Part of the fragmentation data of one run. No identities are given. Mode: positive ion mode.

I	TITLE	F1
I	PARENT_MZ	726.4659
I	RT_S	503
peak_mz,relative abundance
685.438,999
686.442,458
687.445,117
$$$$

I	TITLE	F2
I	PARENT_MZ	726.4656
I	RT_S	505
peak_mz,relative abundance
685.438,999
686.441,464
687.445,115
$$$$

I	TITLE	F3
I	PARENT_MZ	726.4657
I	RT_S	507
peak_mz,relative abundance
685.438,999
686.442,453
687.445,114
$$$$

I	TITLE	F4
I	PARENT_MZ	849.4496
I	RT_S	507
peak_mz,relative abundance
104.950,43
186.967,58
685.438,999
686.442,492
687.444,114
$$$$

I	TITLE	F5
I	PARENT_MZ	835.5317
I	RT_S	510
peak_mz,relative abundance
170.123,122
171.126,33
172.103,66
173.048,999
173.106,31
174.054,75
174.965,20
175.007,103
175.053,31
176.040,35
176.113,30
176.984,23
186.967,21
685.444,256
686.445,79
687.453,31
$$$$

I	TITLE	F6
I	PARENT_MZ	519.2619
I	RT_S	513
peak_mz,relative abundance
175.007,44
320.242,37
372.003,42
437.192,62
517.381,80
519.259,999
$$$$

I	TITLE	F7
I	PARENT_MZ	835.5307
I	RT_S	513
peak_mz,relative abundance
170.125,94
172.104,37
173.048,999
173.106,22
174.053,45
175.003,64
685.433,136
686.443,103
$$$$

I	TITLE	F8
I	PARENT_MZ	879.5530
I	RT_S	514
peak_mz,relative abundance
196.966,33
215.064,51
215.100,125
216.061,26
217.047,157
217.081,999
218.049,48
218.085,122
685.437,189
686.447,76
$$$$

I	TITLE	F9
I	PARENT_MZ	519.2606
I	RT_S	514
peak_mz,relative abundance
71.929,43
104.950,71
123.002,45
175.004,38
337.095,37
519.259,999
$$$$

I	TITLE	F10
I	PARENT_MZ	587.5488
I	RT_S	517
peak_mz,relative abundance
104.950,24
193.059,23
197.048,38
283.245,24
585.457,20
585.532,40
587.549,999
$$$$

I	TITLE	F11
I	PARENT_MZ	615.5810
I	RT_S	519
peak_mz,relative abundance
104.949,40
209.054,46
256.110,28
559.519,198
613.337,52
613.552,75
615.583,999
$$$$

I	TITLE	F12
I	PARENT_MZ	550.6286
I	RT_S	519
peak_mz,relative abundance
104.950,25
120.951,26
134.966,48
175.004,32
186.968,24
191.006,36
197.054,42
217.064,25
263.105,24
298.334,25
351.201,34
548.631,24
550.626,999
$$$$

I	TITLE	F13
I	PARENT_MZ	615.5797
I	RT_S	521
peak_mz,relative abundance
134.969,22
559.516,130
560.514,34
613.344,25
613.552,37
615.583,999
$$$$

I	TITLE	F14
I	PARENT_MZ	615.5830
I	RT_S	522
peak_mz,relative abundance
107.925,28
120.948,30
123.005,23
156.951,20
175.000,19
186.967,27
196.967,24
559.520,141
560.515,23
613.442,28
613.486,28
613.555,27
615.586,999
$$$$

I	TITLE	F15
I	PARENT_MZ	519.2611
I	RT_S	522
peak_mz,relative abundance
104.953,51
123.005,37
463.261,43
517.294,35
517.372,77
519.262,999
$$$$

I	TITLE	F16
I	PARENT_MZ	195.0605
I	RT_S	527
peak_mz,relative abundance
83.012,64
110.029,231
111.030,21
123.004,56
138.030,999
139.036,43
195.061,266
$$$$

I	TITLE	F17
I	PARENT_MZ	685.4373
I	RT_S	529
peak_mz,relative abundance
685.438,999
$$$$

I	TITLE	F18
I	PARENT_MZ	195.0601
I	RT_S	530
peak_mz,relative abundance
68.992,34
83.014,68
108.999,35
110.030,245
111.029,27
123.004,161
124.006,22
138.030,999
139.033,82
195.061,304
$$$$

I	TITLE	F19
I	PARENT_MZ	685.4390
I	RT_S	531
peak_mz,relative abundance
685.439,999
$$$$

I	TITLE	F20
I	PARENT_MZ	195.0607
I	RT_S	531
peak_mz,relative abundance
68.993,30
83.014,35
109.003,23
110.030,198
123.005,144
124.007,26
138.031,999
139.034,73
195.060,211
$$$$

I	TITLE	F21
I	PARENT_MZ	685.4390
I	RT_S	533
peak_mz,relative abundance
685.439,999
$$$$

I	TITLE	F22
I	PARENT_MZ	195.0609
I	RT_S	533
peak_mz,relative abundance
71.931,21
83.013,26
108.999,40
110.030,279
111.014,26
111.033,27
123.005,76
138.031,999
139.032,71
195.061,320
$$$$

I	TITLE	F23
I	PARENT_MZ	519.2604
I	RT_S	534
peak_mz,relative abundance
205.058,37
253.091,39
517.361,35
517.395,65
519.259,999
$$$$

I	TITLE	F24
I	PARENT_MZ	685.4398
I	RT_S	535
peak_mz,relative abundance
685.338,8
685.440,999
$$$$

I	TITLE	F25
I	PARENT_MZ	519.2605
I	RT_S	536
peak_mz,relative abundance
123.002,37
176.037,37
195.077,29
197.052,33
337.089,48
437.189,76
517.371,46
519.259,999
$$$$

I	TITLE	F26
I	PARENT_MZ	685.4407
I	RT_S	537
peak_mz,relative abundance
685.441,999
$$$$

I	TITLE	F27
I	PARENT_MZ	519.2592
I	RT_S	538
peak_mz,relative abundance
123.005,66
134.965,33
184.861,55
196.976,30
197.055,55
237.125,31
438.190,33
519.261,999
$$$$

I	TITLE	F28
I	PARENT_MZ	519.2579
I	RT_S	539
peak_mz,relative abundance
104.949,39
132.949,42
162.968,58
175.010,37
176.042,35
186.965,43
237.086,31
298.325,31
437.182,33
517.336,39
517.371,38
519.257,999
$$$$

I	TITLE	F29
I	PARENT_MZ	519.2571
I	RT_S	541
peak_mz,relative abundance
80.901,26
104.952,34
120.952,48
175.003,23
176.030,33
177.059,24
186.969,29
463.293,23
517.352,47
519.255,999
$$$$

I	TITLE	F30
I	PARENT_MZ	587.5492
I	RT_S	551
peak_mz,relative abundance
184.860,220
318.904,33
356.915,42
519.258,64
543.904,30
547.897,44
561.908,41
566.913,30
579.916,49
580.928,64
585.532,77
587.547,999
$$$$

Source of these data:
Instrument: impact HD
Run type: pooled QC
Title: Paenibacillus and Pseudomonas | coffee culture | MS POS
